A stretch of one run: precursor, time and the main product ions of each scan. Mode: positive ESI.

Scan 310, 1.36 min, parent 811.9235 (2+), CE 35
Product m/z	RA
666.259	7
667.090	11
680.118	23
680.868	42
681.537	10
722.869	7
723.599	15
736.776	56
737.489	100
788.971	29
794.238	14
802.677	7
1165.559	12
1166.535	16

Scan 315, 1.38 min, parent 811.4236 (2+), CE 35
Product m/z	RA
666.156	10
680.286	43
681.032	8
722.795	11
723.527	5
736.947	100
737.903	5
788.543	19
793.690	7
995.445	4
1066.460	7
1164.633	9
1165.544	15
1222.480	6

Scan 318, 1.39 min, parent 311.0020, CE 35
Product m/z	RA
202.959	7
203.993	8
205.077	14
209.125	5
210.093	6
212.102	4
245.095	28
246.088	11
247.080	63
248.169	7
267.904	13
268.931	42
282.125	12
282.992	100

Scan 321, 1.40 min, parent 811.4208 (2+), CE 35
Product m/z	RA
666.285	12
679.801	8
680.507	47
722.807	12
728.247	6
736.339	15
736.981	100
788.305	14
788.958	7
793.620	8
1164.543	9
1165.498	15
1166.487	7
1222.551	7

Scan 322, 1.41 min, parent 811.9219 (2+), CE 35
Product m/z	RA
666.781	15
679.890	10
680.660	55
681.473	11
723.314	14
728.473	10
736.681	37
737.326	100
737.956	31
788.819	30
794.132	13
802.534	7
1165.491	12
1166.557	18

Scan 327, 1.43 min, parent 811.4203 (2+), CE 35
Product m/z	RA
665.954	7
666.557	10
680.254	55
680.979	20
722.968	17
736.782	100
737.428	33
788.514	26
793.657	16
1066.433	7
1164.449	9
1165.458	20
1166.515	7
1222.541	10

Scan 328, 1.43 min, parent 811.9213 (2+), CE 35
Product m/z	RA
666.225	10
667.087	16
680.241	33
680.955	50
723.503	19
736.884	69
737.569	100
788.876	28
789.516	8
794.036	15
1165.503	14
1166.506	18
1222.603	8
1223.552	9

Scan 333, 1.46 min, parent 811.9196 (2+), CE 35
Product m/z	RA
666.702	12
680.189	22
680.907	39
723.239	12
736.733	40
737.469	100
738.425	6
788.844	22
793.763	6
794.527	9
802.693	7
1165.537	12
1166.501	14
1223.554	10

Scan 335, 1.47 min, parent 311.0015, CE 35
Product m/z	RA
178.061	4
203.017	7
204.001	6
205.097	13
209.176	7
210.110	5
245.073	29
246.093	11
247.094	61
248.096	8
268.013	12
268.959	33
282.244	13
283.131	100

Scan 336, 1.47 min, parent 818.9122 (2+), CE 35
Product m/z	RA
666.069	15
679.775	29
680.468	26
722.611	16
736.560	59
778.061	53
786.639	100
787.462	11
801.585	14
1065.509	15
1164.514	33
1165.458	19
1221.551	14
1222.510	9

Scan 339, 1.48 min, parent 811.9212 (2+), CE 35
Product m/z	RA
666.958	11
680.627	70
681.429	9
723.141	17
728.371	10
736.665	41
737.332	100
737.937	30
788.881	30
794.529	10
1066.568	8
1165.566	18
1166.538	19
1223.464	7

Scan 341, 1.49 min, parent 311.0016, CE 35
Product m/z	RA
178.099	3
202.941	6
204.068	8
205.136	12
209.177	4
210.082	7
245.048	26
246.037	10
247.049	61
248.150	10
268.019	15
269.001	32
282.235	13
283.031	100

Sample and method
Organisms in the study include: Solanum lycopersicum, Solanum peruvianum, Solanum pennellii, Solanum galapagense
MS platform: LTQ-FT (Thermo Fisher Scientific)
Sample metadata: cultivar: LA1589; tissue: fruit; organism: Solanum pimpinellifolium
Project: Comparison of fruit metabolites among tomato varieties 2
